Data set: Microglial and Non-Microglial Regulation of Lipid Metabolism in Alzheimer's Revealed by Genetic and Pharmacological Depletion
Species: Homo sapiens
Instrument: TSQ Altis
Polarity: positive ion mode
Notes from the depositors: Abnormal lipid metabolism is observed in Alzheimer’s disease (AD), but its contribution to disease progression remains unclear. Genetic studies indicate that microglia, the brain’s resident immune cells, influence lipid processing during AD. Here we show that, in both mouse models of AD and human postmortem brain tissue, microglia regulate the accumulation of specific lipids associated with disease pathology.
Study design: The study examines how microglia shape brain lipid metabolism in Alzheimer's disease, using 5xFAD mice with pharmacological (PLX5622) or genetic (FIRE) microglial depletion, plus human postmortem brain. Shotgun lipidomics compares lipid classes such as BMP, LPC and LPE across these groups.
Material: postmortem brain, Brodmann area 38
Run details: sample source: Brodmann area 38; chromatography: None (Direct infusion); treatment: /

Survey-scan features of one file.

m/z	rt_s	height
677.0	4	2.2e5
722.0	6	2.8e5
912.9	6	2.3e5
606.8	6	2.2e5
827.9	7	2.5e5
555.7	7	1.2e5
560.5	8	2.2e5
905.1	8	2.1e5
909.2	8	1.8e5
854.3	9	2.8e5
707.1	9	2.4e5
584.2	9	2.3e5
940.9	9	2.3e5
856.9	9	2.1e5
876.2	10	2.6e5
910.3	10	2.2e5
932.2	10	1.7e5
961.0	11	2.7e5
863.4	11	2.7e5
969.2	11	2.5e5
638.7	11	2.5e5
921.2	11	2.5e5
958.3	11	2.5e5
871.1	11	2.1e5
649.1	12	2.8e5
590.0	12	2.1e5
520.1	12	1.8e5
839.0	13	2.6e5
970.1	13	2.6e5
920.6	13	2.4e5
838.2	13	2.2e5
857.9	13	2.1e5
992.3	13	2.0e5
543.0	13	1.9e5
619.9	13	1.8e5
540.4	13	1.8e5
951.2	14	2.7e5
942.6	14	2.4e5
556.7	14	2.2e5
920.2	14	2.2e5
991.2	14	1.7e5
958.7	15	2.5e5
563.0	15	2.3e5
984.2	15	2.3e5
684.1	15	2.2e5
974.2	15	2.1e5
986.7	16	2.8e5
655.5	16	2.8e5
843.9	16	2.7e5
981.9	16	2.7e5
863.8	16	2.7e5
627.3	16	2.6e5
996.9	16	2.5e5
586.9	16	2.4e5
548.9	16	2.3e5
610.4	16	2.2e5
874.8	17	2.6e5
550.8	17	2.3e5
676.6	18	2.8e5
975.3	18	2.4e5
662.1	18	2.4e5
899.2	18	2.4e5
904.2	18	1.7e5
872.3	19	2.7e5
633.1	19	2.7e5
655.2	19	2.6e5
910.0	19	2.6e5
970.9	19	2.4e5
590.9	19	2.4e5
889.3	19	2.1e5
571.3	20	2.8e5
936.4	20	2.7e5
916.0	20	2.7e5
657.9	21	2.8e5
672.7	21	2.6e5
599.7	21	1.8e5
811.8	22	2.8e5
617.2	22	2.8e5
619.0	22	2.7e5
953.8	22	2.6e5
634.9	22	2.5e5
968.6	22	2.4e5
940.3	22	2.1e5
974.5	22	1.7e5
860.0	23	2.7e5
891.3	23	2.5e5
603.7	23	2.4e5
586.6	23	2.2e5
827.2	23	2.2e5
598.7	24	2.7e5
656.1	24	2.2e5
643.3	24	2.0e5
591.3	25	2.5e5
551.5	25	2.4e5
869.8	25	2.1e5
526.6	25	2.0e5
906.0	26	2.5e5
978.4	26	2.5e5
992.6	26	2.4e5
940.7	26	2.2e5
